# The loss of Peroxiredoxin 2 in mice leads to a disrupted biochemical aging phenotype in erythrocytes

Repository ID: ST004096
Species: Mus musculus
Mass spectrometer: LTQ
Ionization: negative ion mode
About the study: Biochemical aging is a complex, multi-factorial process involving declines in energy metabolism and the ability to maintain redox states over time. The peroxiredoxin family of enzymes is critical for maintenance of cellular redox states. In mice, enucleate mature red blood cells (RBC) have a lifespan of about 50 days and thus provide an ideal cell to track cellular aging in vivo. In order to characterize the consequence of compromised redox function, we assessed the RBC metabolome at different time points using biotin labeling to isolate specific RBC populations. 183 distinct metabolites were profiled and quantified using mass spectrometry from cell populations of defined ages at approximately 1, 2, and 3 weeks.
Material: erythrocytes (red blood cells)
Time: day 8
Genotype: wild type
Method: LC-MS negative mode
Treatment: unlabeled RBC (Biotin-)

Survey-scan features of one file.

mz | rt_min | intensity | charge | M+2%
462.0 | 6.31 | 1.6e3 | - | -
484.3 | 6.31 | 1.5e3 | - | -
104.2 | 6.32 | 1.5e4 | - | -
136.2 | 6.32 | 1.1e4 | - | -
203.1 | 6.32 | 4.4e3 | - | -
458.8 | 6.32 | 3.2e3 | - | -
235.1 | 6.32 | 2.5e3 | - | -
436.5 | 6.32 | 1.8e3 | - | -
606.6 | 6.32 | 1.7e3 | - | -
471.9 | 6.32 | 1.7e3 | - | -
629.3 | 6.32 | 1.5e3 | - | -
723.5 | 6.32 | 1.5e3 | - | -
623.1 | 6.32 | 1.4e3 | - | -
252.5 | 6.32 | 1.4e4 | - | -
413.0 | 6.32 | 4.6e3 | - | -
398.4 | 6.32 | 3.9e3 | - | -
380.2 | 6.32 | 3.3e3 | - | -
343.6 | 6.32 | 3.0e3 | - | -
384.7 | 6.32 | 3.0e3 | - | -
415.9 | 6.32 | 2.8e3 | - | -
394.5 | 6.32 | 2.5e3 | - | -
337.2 | 6.32 | 2.4e3 | - | -
430.8 | 6.32 | 2.3e3 | - | -
514.5 | 6.32 | 2.1e3 | - | -
471.4 | 6.32 | 2.1e3 | - | -
711.6 | 6.32 | 1.6e3 | - | -
400.7 | 6.33 | 9.9e3 | - | -
440.6 | 6.33 | 7.0e3 | - | -
490.7 | 6.33 | 3.7e3 | - | -
289.0 | 6.33 | 3.3e3 | - | -
247.1 | 6.33 | 3.2e3 | - | -
459.8 | 6.33 | 2.6e3 | - | -
346.9 | 6.33 | 2.4e3 | - | -
448.2 | 6.33 | 1.9e3 | - | -
585.9 | 6.33 | 1.7e3 | - | -
509.8 | 6.33 | 1.6e3 | - | -
428.2 | 6.33 | 1.6e3 | - | -
568.5 | 6.33 | 1.6e3 | - | -
469.4 | 6.33 | 1.6e3 | - | -
258.4 | 6.34 | 8.6e3 | - | -
286.6 | 6.34 | 6.0e3 | - | -
484.7 | 6.34 | 4.3e3 | - | -
524.6 | 6.34 | 4.1e3 | - | -
420.6 | 6.34 | 3.3e3 | - | -
373.6 | 6.34 | 3.2e3 | - | -
502.2 | 6.34 | 2.8e3 | - | -
476.7 | 6.34 | 2.2e3 | - | -
407.8 | 6.34 | 2.2e3 | - | -
627.2 | 6.34 | 2.1e3 | - | -
382.3 | 6.34 | 2.1e3 | - | -
434.8 | 6.34 | 1.8e3 | - | -
577.7 | 6.34 | 1.6e3 | - | -
930.5 | 6.34 | 1.6e3 | 1 | -
300.2 | 6.35 | 9.4e3 | - | -
334.6 | 6.35 | 7.5e3 | - | -
118.2 | 6.35 | 5.7e3 | - | -
414.4 | 6.35 | 4.4e3 | - | -
304.1 | 6.35 | 3.9e3 | - | -
445.0 | 6.35 | 3.9e3 | - | -
429.8 | 6.35 | 3.7e3 | - | -
461.6 | 6.35 | 3.5e3 | - | -
378.5 | 6.35 | 3.4e3 | - | -
216.3 | 6.35 | 2.9e3 | - | -
370.4 | 6.35 | 2.8e3 | - | -
110.2 | 6.35 | 2.4e3 | - | -
452.4 | 6.35 | 2.3e3 | - | -
572.6 | 6.35 | 1.9e3 | - | -
421.6 | 6.35 | 1.8e3 | - | -
513.1 | 6.35 | 1.8e3 | - | -
787.3 | 6.35 | 1.6e3 | - | -
346.1 | 6.35 | 1.5e3 | - | -
405.1 | 6.35 | 1.5e3 | - | -
521.5 | 6.35 | 1.5e3 | - | -
859.0 | 6.35 | 1.5e3 | - | -
179.1 | 6.35 | 1.6e4 | - | -
370.9 | 6.35 | 4.2e3 | - | -
439.7 | 6.35 | 4.0e3 | - | -
338.1 | 6.35 | 3.7e3 | - | -
438.6 | 6.35 | 3.5e3 | - | -
432.0 | 6.35 | 3.2e3 | - | -
380.4 | 6.35 | 3.0e3 | - | -
336.6 | 6.35 | 2.8e3 | - | -
354.8 | 6.35 | 2.7e3 | - | -
454.5 | 6.35 | 2.4e3 | - | -
482.6 | 6.35 | 2.3e3 | - | -
422.5 | 6.35 | 2.3e3 | - | -
490.2 | 6.35 | 2.1e3 | - | -
626.1 | 6.35 | 1.8e3 | - | -
553.7 | 6.35 | 1.8e3 | - | -
532.4 | 6.35 | 1.5e3 | - | -
546.2 | 6.35 | 1.4e3 | - | -
486.7 | 6.35 | 1.3e3 | - | -
571.8 | 6.35 | 1.3e3 | - | -
356.8 | 6.36 | 5.6e3 | - | -
329.5 | 6.36 | 4.6e3 | - | -
385.1 | 6.36 | 2.6e3 | - | -
480.9 | 6.36 | 2.6e3 | - | -
445.6 | 6.36 | 2.5e3 | - | -
462.5 | 6.36 | 2.4e3 | - | -
455.5 | 6.36 | 2.4e3 | - | -
362.2 | 6.36 | 2.3e3 | - | -
813.8 | 6.36 | 2.0e3 | - | -
391.1 | 6.36 | 1.5e3 | - | -
617.0 | 6.36 | 1.4e3 | - | -
306.2 | 6.36 | 1.4e3 | - | -
559.7 | 6.36 | 1.3e3 | - | -
396.0 | 6.37 | 4.3e3 | - | -
396.9 | 6.37 | 3.1e3 | - | -
357.9 | 6.37 | 3.0e3 | - | -
379.4 | 6.37 | 2.7e3 | - | -
411.6 | 6.37 | 2.4e3 | - | -
623.6 | 6.37 | 2.0e3 | - | -
446.9 | 6.37 | 1.9e3 | - | -
402.7 | 6.37 | 1.7e3 | - | -
694.9 | 6.37 | 1.7e3 | - | -
361.4 | 6.37 | 1.6e3 | - | -
648.5 | 6.37 | 1.5e3 | - | -
487.5 | 6.37 | 1.5e3 | - | -
490.9 | 6.37 | 1.4e3 | - | -
539.7 | 6.37 | 1.3e3 | - | -
228.3 | 6.37 | 1.2e4 | - | -
258.9 | 6.37 | 1.1e4 | - | -
326.7 | 6.37 | 5.0e3 | - | -
266.7 | 6.37 | 3.6e3 | - | -
276.1 | 6.37 | 3.2e3 | - | -
386.7 | 6.37 | 3.0e3 | - | -
390.6 | 6.37 | 3.0e3 | - | -
394.7 | 6.37 | 2.9e3 | - | -
262.3 | 6.37 | 1.9e3 | - | -
617.6 | 6.37 | 1.8e3 | - | -
288.4 | 6.37 | 1.7e3 | - | -
485.7 | 6.37 | 1.7e3 | - | -
511.7 | 6.37 | 1.6e3 | - | -
558.6 | 6.37 | 1.6e3 | - | -
383.2 | 6.37 | 1.4e3 | - | -
464.7 | 6.37 | 1.4e3 | - | -
273.0 | 6.38 | 4.0e3 | - | -
274.0 | 6.38 | 3.8e3 | - | -
248.0 | 6.38 | 3.4e3 | - | -
414.8 | 6.38 | 2.9e3 | - | -
352.9 | 6.38 | 2.5e3 | - | -
388.9 | 6.38 | 1.9e3 | - | -
679.7 | 6.38 | 1.5e3 | - | -
628.8 | 6.38 | 1.4e3 | - | -
716.1 | 6.38 | 1.3e3 | - | -
268.7 | 6.39 | 8.5e3 | - | -
194.2 | 6.39 | 5.9e3 | - | -
226.1 | 6.39 | 4.5e3 | - | -
425.6 | 6.39 | 4.5e3 | - | -
260.1 | 6.39 | 3.5e3 | - | -
427.8 | 6.39 | 3.1e3 | - | -
423.4 | 6.39 | 2.5e3 | - | -
445.9 | 6.39 | 2.4e3 | - | -
332.5 | 6.39 | 2.4e3 | - | -
358.7 | 6.39 | 2.4e3 | - | -
321.6 | 6.39 | 2.2e3 | - | -
531.7 | 6.39 | 2.1e3 | - | -
672.3 | 6.39 | 2.0e3 | - | -
472.5 | 6.39 | 1.9e3 | - | -
405.8 | 6.39 | 1.9e3 | - | -
549.5 | 6.39 | 1.5e3 | - | -
516.6 | 6.39 | 1.5e3 | - | -
524.9 | 6.39 | 1.4e3 | - | -
584.7 | 6.39 | 1.3e3 | - | -
335.6 | 6.39 | 1.3e3 | - | -
230.0 | 6.39 | 6.3e3 | - | -
522.8 | 6.39 | 3.4e3 | - | -
315.4 | 6.39 | 3.1e3 | - | -
272.2 | 6.39 | 2.4e3 | - | -
346.3 | 6.39 | 2.0e3 | - | -
290.4 | 6.39 | 2.0e3 | - | -
508.6 | 6.39 | 2.0e3 | - | -
452.0 | 6.39 | 1.7e3 | - | -
475.4 | 6.39 | 1.7e3 | - | -
468.0 | 6.40 | 2.6e3 | - | -
411.3 | 6.40 | 2.3e3 | - | -
401.7 | 6.40 | 2.0e3 | - | -
395.5 | 6.40 | 2.0e3 | - | -
510.2 | 6.40 | 1.7e3 | - | -
497.5 | 6.40 | 1.4e3 | - | -
503.5 | 6.40 | 1.3e3 | - | -
430.7 | 6.41 | 2.9e3 | - | -
375.1 | 6.41 | 2.8e3 | - | -
406.5 | 6.41 | 2.1e3 | - | -
434.3 | 6.41 | 2.1e3 | - | -
441.7 | 6.41 | 2.0e3 | - | -
373.8 | 6.41 | 2.0e3 | - | -
361.0 | 6.41 | 1.5e3 | - | -
390.0 | 6.41 | 1.4e3 | - | -
325.6 | 6.42 | 2.8e3 | - | -
444.3 | 6.42 | 2.0e3 | - | -
392.1 | 6.42 | 1.9e3 | - | -
517.5 | 6.42 | 1.9e3 | - | -
593.6 | 6.42 | 1.8e3 | - | -
612.3 | 6.42 | 1.6e3 | - | -
526.8 | 6.42 | 1.6e3 | - | -
470.2 | 6.42 | 1.4e3 | - | -
431.0 | 6.42 | 3.9e3 | - | -
355.4 | 6.42 | 2.5e3 | - | -
374.7 | 6.42 | 2.0e3 | - | -
428.9 | 6.42 | 1.7e3 | - | -
359.0 | 6.42 | 1.6e3 | - | -
381.1 | 6.42 | 1.6e3 | - | -
420.2 | 6.42 | 1.4e3 | - | -
202.2 | 6.43 | 2.5e3 | - | -
439.0 | 6.43 | 2.3e3 | - | -
276.1 | 6.43 | 2.2e3 | - | -
493.8 | 6.43 | 1.6e3 | - | -
348.9 | 6.43 | 1.4e3 | - | -
456.8 | 6.43 | 1.4e3 | - | -
647.2 | 6.43 | 1.4e3 | - | -
354.5 | 6.44 | 2.4e3 | - | -
387.3 | 6.44 | 2.2e3 | - | -
479.0 | 6.44 | 2.1e3 | - | -
322.7 | 6.44 | 1.6e3 | - | -
410.5 | 6.44 | 1.6e3 | - | -
447.8 | 6.44 | 1.6e3 | - | -
596.5 | 6.44 | 1.5e3 | - | -
761.7 | 6.44 | 1.5e3 | - | -
306.2 | 6.44 | 1.3e3 | - | -
250.3 | 6.44 | 2.9e3 | - | -
407.7 | 6.44 | 1.9e3 | - | -
393.7 | 6.44 | 1.8e3 | - | -
414.1 | 6.44 | 1.7e3 | - | -
543.9 | 6.44 | 1.4e3 | - | -
548.4 | 6.44 | 1.4e3 | - | -
270.1 | 6.45 | 3.3e3 | - | -
413.2 | 6.45 | 2.8e3 | - | -
517.6 | 6.45 | 2.4e3 | - | -
424.7 | 6.45 | 2.2e3 | - | -
602.4 | 6.45 | 2.0e3 | - | -
623.7 | 6.45 | 1.5e3 | - | -
488.7 | 6.45 | 1.4e3 | - | -
437.9 | 6.45 | 1.3e3 | - | -
329.6 | 6.46 | 2.4e3 | - | -
305.3 | 6.46 | 1.8e3 | - | -
471.1 | 6.46 | 1.8e3 | - | -
445.0 | 6.46 | 1.5e3 | - | -
289.5 | 6.46 | 1.5e3 | - | -
509.0 | 6.46 | 1.5e3 | - | -
436.3 | 6.46 | 1.3e3 | - | -
350.5 | 6.47 | 2.8e3 | - | -
416.8 | 6.47 | 1.8e3 | - | -
451.9 | 6.47 | 1.6e3 | - | -
374.3 | 6.47 | 1.6e3 | - | -
422.3 | 6.47 | 1.4e3 | - | -
419.7 | 6.47 | 1.3e3 | - | -
519.5 | 6.47 | 1.3e3 | - | -
534.5 | 6.47 | 2.3e3 | - | -
384.7 | 6.47 | 2.0e3 | - | -
337.3 | 6.47 | 1.8e3 | - | -
586.3 | 6.47 | 1.7e3 | - | -
819.1 | 6.47 | 1.4e3 | - | -
631.3 | 6.47 | 1.3e3 | - | -
386.5 | 6.47 | 1.3e3 | - | -
274.2 | 6.48 | 2.4e3 | - | -
413.7 | 6.48 | 2.4e3 | - | -
385.5 | 6.48 | 1.8e3 | - | -
388.4 | 6.48 | 1.7e3 | - | -
418.2 | 6.48 | 1.7e3 | - | -
389.6 | 6.48 | 1.5e3 | - | -
597.9 | 6.48 | 1.4e3 | - | -
246.0 | 6.49 | 3.7e3 | - | -
446.7 | 6.49 | 1.6e3 | - | -
438.8 | 6.49 | 1.5e3 | - | -
461.3 | 6.50 | 2.2e3 | - | -
331.5 | 6.50 | 1.4e3 | - | -
441.5 | 6.50 | 1.4e3 | - | -
288.0 | 6.50 | 2.5e3 | - | -
460.6 | 6.50 | 2.4e3 | - | -
441.0 | 6.50 | 2.0e3 | - | -
476.7 | 6.50 | 1.7e3 | - | -
268.3 | 6.50 | 1.7e3 | - | -
439.5 | 6.50 | 1.6e3 | - | -
403.0 | 6.50 | 1.5e3 | - | -
361.7 | 6.50 | 1.3e3 | - | -
412.8 | 6.51 | 1.8e3 | - | -
380.0 | 6.51 | 1.6e3 | - | -
250.6 | 6.52 | 3.9e3 | - | -
398.5 | 6.52 | 1.9e3 | - | -
302.2 | 6.52 | 2.6e3 | - | -
373.2 | 6.52 | 1.9e3 | - | -
498.7 | 6.53 | 1.5e3 | - | -
144.3 | 6.54 | 7.1e3 | - | -
557.6 | 6.54 | 1.5e3 | 1 | -
315.8 | 6.55 | 2.4e3 | - | -
677.4 | 6.55 | 1.5e3 | 1 | -
323.2 | 6.55 | 1.3e3 | - | -
352.3 | 6.55 | 1.3e3 | - | -
330.6 | 6.55 | 4.0e3 | - | -
314.3 | 6.55 | 1.8e3 | - | -
266.6 | 6.56 | 2.0e3 | - | -
430.4 | 6.56 | 1.4e3 | - | -
327.1 | 6.57 | 2.1e3 | - | -
416.5 | 6.57 | 1.8e3 | - | -
409.0 | 6.57 | 1.7e3 | 1 | -
325.1 | 6.57 | 1.4e3 | - | -
508.6 | 6.57 | 1.3e3 | - | -
536.9 | 6.58 | 1.5e3 | - | -
333.2 | 6.58 | 2.6e3 | - | -
412.6 | 6.58 | 1.3e3 | - | -
586.3 | 6.58 | 1.3e3 | - | -
363.5 | 6.60 | 3.0e3 | - | -
498.9 | 6.60 | 1.4e3 | - | -
250.3 | 6.61 | 1.8e3 | - | -
326.9 | 6.61 | 1.7e3 | - | -
354.7 | 6.61 | 1.5e3 | - | -
262.5 | 6.62 | 1.6e3 | - | -
236.2 | 6.62 | 1.5e3 | - | -
333.7 | 6.63 | 1.5e3 | - | -
288.0 | 6.64 | 2.0e3 | - | -
442.9 | 6.64 | 1.5e3 | - | -
399.7 | 6.64 | 1.3e3 | - | -
192.3 | 6.67 | 1.8e3 | - | -
380.0 | 6.68 | 1.7e3 | - | -
372.2 | 6.69 | 2.0e3 | - | -
302.5 | 6.71 | 1.5e3 | - | -
432.4 | 6.71 | 1.5e3 | - | -
330.7 | 6.73 | 1.5e3 | - | -
298.3 | 6.75 | 1.9e3 | - | -
408.2 | 6.75 | 1.5e3 | - | -
250.3 | 6.76 | 1.9e3 | - | -
326.7 | 6.78 | 1.5e3 | - | -
298.5 | 6.82 | 1.7e3 | - | -
328.2 | 6.82 | 1.3e3 | - | -
274.1 | 6.83 | 1.3e3 | - | -
330.7 | 6.83 | 1.7e3 | - | -
350.5 | 6.84 | 1.6e3 | - | -
314.3 | 6.86 | 1.4e3 | - | -
237.2 | 6.88 | 1.5e3 | - | -
373.5 | 6.88 | 1.4e3 | - | -
156.3 | 6.91 | 4.0e3 | - | -
315.9 | 6.92 | 1.7e3 | - | -
330.0 | 6.93 | 1.3e3 | - | -
363.5 | 6.96 | 1.8e3 | - | -
288.1 | 6.97 | 1.3e3 | - | -
295.2 | 6.98 | 1.8e3 | - | -
408.9 | 6.98 | 1.7e3 | - | -
327.3 | 6.98 | 1.5e3 | - | -
106.3 | 7.00 | 1.4e4 | - | -
287.1 | 7.02 | 1.4e3 | - | -
330.7 | 7.04 | 1.5e3 | - | -
272.9 | 7.07 | 1.6e3 | - | -
313.1 | 7.10 | 1.7e3 | - | -
302.8 | 7.15 | 1.5e3 | - | -
330.4 | 7.15 | 1.5e3 | - | -
295.1 | 7.16 | 1.8e3 | - | -
303.3 | 7.18 | 1.5e3 | - | -
294.6 | 7.18 | 1.4e3 | - | -
350.7 | 7.19 | 2.2e3 | - | -
247.0 | 7.19 | 1.8e3 | - | -
330.9 | 7.19 | 1.3e3 | - | -
329.1 | 7.20 | 2.1e3 | - | -
365.1 | 7.21 | 1.7e3 | - | -
316.8 | 7.27 | 2.9e3 | - | -
272.8 | 7.28 | 1.6e3 | - | -
372.2 | 7.31 | 1.4e3 | - | -
351.2 | 7.31 | 2.0e3 | - | -
274.1 | 7.33 | 1.6e3 | - | -
258.3 | 7.34 | 1.4e3 | - | -
